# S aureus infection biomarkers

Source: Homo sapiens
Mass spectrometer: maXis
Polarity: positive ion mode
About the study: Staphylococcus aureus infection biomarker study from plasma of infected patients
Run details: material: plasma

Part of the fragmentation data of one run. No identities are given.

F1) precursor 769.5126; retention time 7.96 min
125.093 62
133.085 90
147.102 45
153.090 91
171.103 127
177.113 44
184.076 43
189.111 333
211.135 44
217.143 59
221.150 80
239.163 185
257.175 384
258.177 85
267.192 42
285.209 53
325.239 73
409.256 133
427.267 259
428.272 62
455.301 52
513.342 140
514.338 47
683.449 41
765.482 41
766.481 224
767.456 999
769.510 288

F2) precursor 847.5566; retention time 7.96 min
125.095 76
171.101 156
177.113 57
184.072 254
189.112 456
221.152 78
229.141 89
239.163 159
257.136 72
257.175 999
258.179 116
285.208 50
315.216 88
343.247 529
344.252 122
409.258 80
427.267 690
428.267 81
455.294 48
513.341 822
514.341 258
599.419 57
683.437 190
684.447 71
769.510 341
770.515 245
844.440 134
845.433 155

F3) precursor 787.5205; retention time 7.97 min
125.000 43
125.095 130
133.084 41
153.092 51
171.102 166
184.073 999
185.079 56
189.112 361
217.143 36
221.152 110
229.144 37
239.163 118
257.174 710
258.176 128
315.217 35
343.248 241
344.252 37
409.261 68
427.267 389
428.270 105
495.325 38
513.267 35
513.340 419
514.344 129
599.410 42
683.437 95
769.509 179
770.513 76

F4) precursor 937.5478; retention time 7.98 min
145.122 5
184.070 13
229.143 11
230.149 5
243.162 8
257.174 6
305.980 28
306.987 10
399.245 7
453.243 5
467.265 9
471.294 5
482.293 7
493.254 8
507.286 15
681.379 8
695.403 8
709.418 42
710.429 10
723.441 13
749.450 20
750.451 6
763.459 7
764.467 7
935.545 21
937.552 999

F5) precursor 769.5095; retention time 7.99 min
125.097 89
133.083 167
147.104 129
153.094 97
171.101 151
177.113 76
184.072 149
189.113 288
191.128 82
205.148 89
217.143 100
221.153 182
229.145 129
239.163 231
257.177 473
285.211 122
297.208 110
325.238 87
409.259 168
427.269 142
428.260 75
437.285 106
455.304 170
495.343 76
513.340 126
766.467 297
767.464 999
769.510 429

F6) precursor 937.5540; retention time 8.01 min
133.086 11
147.101 10
171.094 6
177.113 12
184.075 10
189.116 8
191.127 6
205.143 6
206.054 6
229.146 18
257.172 15
305.978 28
306.981 14
307.983 6
399.256 8
457.277 8
467.261 7
471.290 8
479.257 8
481.296 7
513.345 7
709.405 10
710.419 6
723.437 9
749.449 8
898.585 7
935.560 12
937.552 999

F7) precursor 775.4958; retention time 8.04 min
125.096 224
133.086 141
147.103 91
153.091 111
171.102 117
177.111 110
184.073 683
185.113 95
189.113 344
203.130 404
221.150 139
239.165 148
257.175 480
258.180 73
271.191 999
272.195 105
283.999 241
427.269 412
428.273 118
441.285 333
442.287 111
495.336 91
513.341 205
514.348 122
527.359 106
697.456 120
772.383 69
773.386 85

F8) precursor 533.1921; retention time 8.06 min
108.087 21
121.063 37
136.019 30
146.073 33
147.083 52
147.118 32
155.109 25
161.095 785
162.099 115
171.102 44
175.109 313
176.096 22
184.074 64
231.112 21
231.173 999
232.179 119
233.170 50
249.183 24
257.164 33
274.026 26
279.068 32
283.190 23
339.250 165
363.162 25
365.113 21
382.180 472
383.186 92
384.180 62

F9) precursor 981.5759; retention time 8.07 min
133.081 14
147.099 12
159.144 10
177.109 11
184.071 26
187.127 8
217.180 8
235.155 10
257.172 10
281.255 15
411.199 10
485.313 11
497.271 8
593.359 11
615.110 9
667.384 10
736.442 11
793.483 11
979.551 32
981.578 999

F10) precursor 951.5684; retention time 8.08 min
133.083 9
177.115 9
184.074 9
189.119 6
229.145 8
257.177 8
305.972 6
467.262 20
468.268 6
507.304 16
508.304 11
723.432 5
764.458 7
949.569 43
951.578 999

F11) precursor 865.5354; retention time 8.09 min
89.061 18
103.073 34
105.095 18
133.084 74
147.105 30
161.117 26
176.123 19
177.114 44
184.071 87
191.132 30
197.147 17
203.164 27
205.144 32
209.140 24
257.175 20
270.733 17
271.190 26
343.250 21
399.269 23
417.240 20
461.281 21
467.265 20
477.318 30
609.353 20
677.431 38
754.455 19
863.500 31
865.528 999

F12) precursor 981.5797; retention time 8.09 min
85.066 14
103.104 12
133.084 23
147.100 12
159.140 23
177.109 20
184.072 33
189.109 17
229.141 28
239.161 11
255.160 13
257.177 35
362.093 11
466.081 11
471.298 11
485.322 50
486.306 19
494.196 17
513.348 18
514.359 12
515.381 16
556.181 14
695.400 12
697.520 13
753.462 15
979.540 27
979.598 18
981.575 999

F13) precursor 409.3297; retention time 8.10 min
96.077 58
109.098 50
124.999 87
184.072 999
185.075 100
262.249 191
263.257 64
264.269 399
265.276 105
409.326 115

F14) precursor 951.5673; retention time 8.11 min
229.143 5
427.271 6
467.263 31
468.263 8
485.312 6
486.310 7
507.294 31
508.296 6
723.429 25
724.436 11
763.462 15
764.465 7
951.567 999

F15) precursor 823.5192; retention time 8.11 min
133.084 11
147.100 6
177.113 12
184.073 71
823.518 999

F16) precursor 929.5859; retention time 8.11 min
153.092 55
171.102 123
189.112 378
211.133 128
221.153 60
229.143 999
230.147 111
239.164 125
257.174 632
258.179 86
297.205 57
399.239 176
409.262 101
427.269 568
428.274 137
467.306 66
485.312 673
486.315 205
513.343 298
514.345 75
655.408 151
656.410 58
683.435 130
684.442 63
741.479 171
742.480 76
911.573 236
912.577 130

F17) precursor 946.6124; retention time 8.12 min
125.095 57
171.101 76
189.112 260
211.133 104
221.155 67
229.143 999
230.147 110
239.165 78
257.175 529
258.178 86
315.216 59
399.237 134
409.257 55
427.270 576
428.273 120
467.300 62
485.312 748
486.314 205
513.341 288
514.346 92
655.407 212
656.422 66
683.440 200
684.441 83
741.481 293
742.481 130
911.570 235
912.576 111

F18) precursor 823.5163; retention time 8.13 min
89.059 6
103.074 7
133.085 19
145.122 7
147.100 13
159.135 6
177.113 15
184.072 89
185.073 7
189.113 12
191.125 10
239.158 5
257.173 8
373.222 5
821.505 7
823.517 999

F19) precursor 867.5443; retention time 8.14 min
133.083 9
147.100 7
184.074 9
189.113 5
553.332 12
593.372 8
594.361 5
865.531 25
867.543 999

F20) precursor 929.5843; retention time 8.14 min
125.093 78
153.092 85
171.100 81
189.110 295
211.134 72
229.143 999
230.147 137
239.162 173
257.175 569
258.178 89
297.204 45
399.237 166
400.243 45
409.259 83
427.268 390
428.276 136
467.303 45
485.309 428
486.313 153
513.345 305
514.341 99
655.404 143
656.409 64
683.433 162
741.480 146
742.488 77
911.569 154
912.580 87

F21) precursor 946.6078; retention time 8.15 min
171.098 80
177.110 78
184.077 155
189.113 159
203.166 69
211.135 151
229.143 999
230.145 131
239.171 145
257.174 489
258.181 122
285.201 67
399.230 150
400.244 75
427.268 580
485.306 455
486.312 112
513.337 268
514.346 139
528.357 67
655.398 153
656.391 86
683.432 155
723.425 69
741.464 206
894.568 74
911.568 256
912.578 188

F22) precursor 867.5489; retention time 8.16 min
89.058 5
133.085 26
145.127 5
177.104 6
179.111 6
184.071 21
191.130 8
553.336 34
554.340 10
593.373 25
594.375 10
865.527 26
867.543 999

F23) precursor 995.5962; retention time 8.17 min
103.071 10
133.083 11
145.092 6
184.058 8
229.144 10
257.169 7
339.231 6
443.279 6
525.311 11
561.406 6
562.420 6
593.369 6
667.412 6
681.398 11
682.379 7
721.427 10
767.413 7
767.458 12
781.489 8
808.487 6
993.552 25
995.588 999

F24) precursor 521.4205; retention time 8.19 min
95.085 96
101.063 83
104.108 124
109.100 94
111.044 148
117.072 70
119.083 101
123.117 165
133.097 99
135.115 94
147.076 75
151.111 127
159.114 95
161.095 80
161.133 71
175.148 70
184.073 999
185.131 87
189.124 82
217.197 95
231.183 74
345.277 82
359.296 75
369.275 80
391.357 104
501.381 76
502.400 77
503.399 90

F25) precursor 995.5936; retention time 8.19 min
133.087 10
147.101 6
191.127 6
215.134 9
229.144 8
245.163 5
359.757 5
389.218 5
427.265 7
511.299 8
513.337 7
553.336 8
767.466 11
993.581 17
993.647 8
995.594 999

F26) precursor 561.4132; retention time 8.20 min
118.088 23
147.103 35
173.030 29
184.073 60
189.113 46
209.142 21
247.169 66
254.050 21
257.172 67
264.264 39
271.191 32
279.161 24
281.174 83
282.180 30
300.241 21
337.234 319
338.239 76
339.250 122
340.256 26
355.105 23
355.218 23
525.306 21
544.429 35
558.379 37
559.129 27
559.397 167
561.412 999

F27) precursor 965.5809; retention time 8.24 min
257.174 8
500.334 5
963.574 11
965.584 999

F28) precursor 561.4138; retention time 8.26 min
148.098 16
160.984 18
177.111 17
184.076 38
189.117 21
205.061 16
208.982 17
222.153 18
257.170 44
264.269 32
265.058 18
277.218 19
281.172 76
282.179 29
283.183 24
337.233 68
338.773 16
339.250 61
367.236 17
389.211 23
543.391 43
544.400 16
558.390 17
559.072 19
559.143 17
559.377 35
559.423 53
561.408 999

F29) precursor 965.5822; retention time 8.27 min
147.099 6
184.074 5
229.140 10
257.173 11
481.270 5
485.315 6
491.370 9
492.370 5
499.324 6
507.294 7
521.306 6
670.431 5
723.420 6
737.442 14
777.464 8
963.577 7
965.583 999

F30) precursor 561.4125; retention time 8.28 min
104.097 44
125.099 47
133.087 43
161.130 38
184.075 82
189.111 49
199.028 41
225.178 35
247.162 36
271.191 35
281.173 296
283.186 159
284.193 75
301.203 32
337.230 92
339.155 34
339.244 195
340.250 85
543.382 47
559.129 58
559.394 66
561.412 999
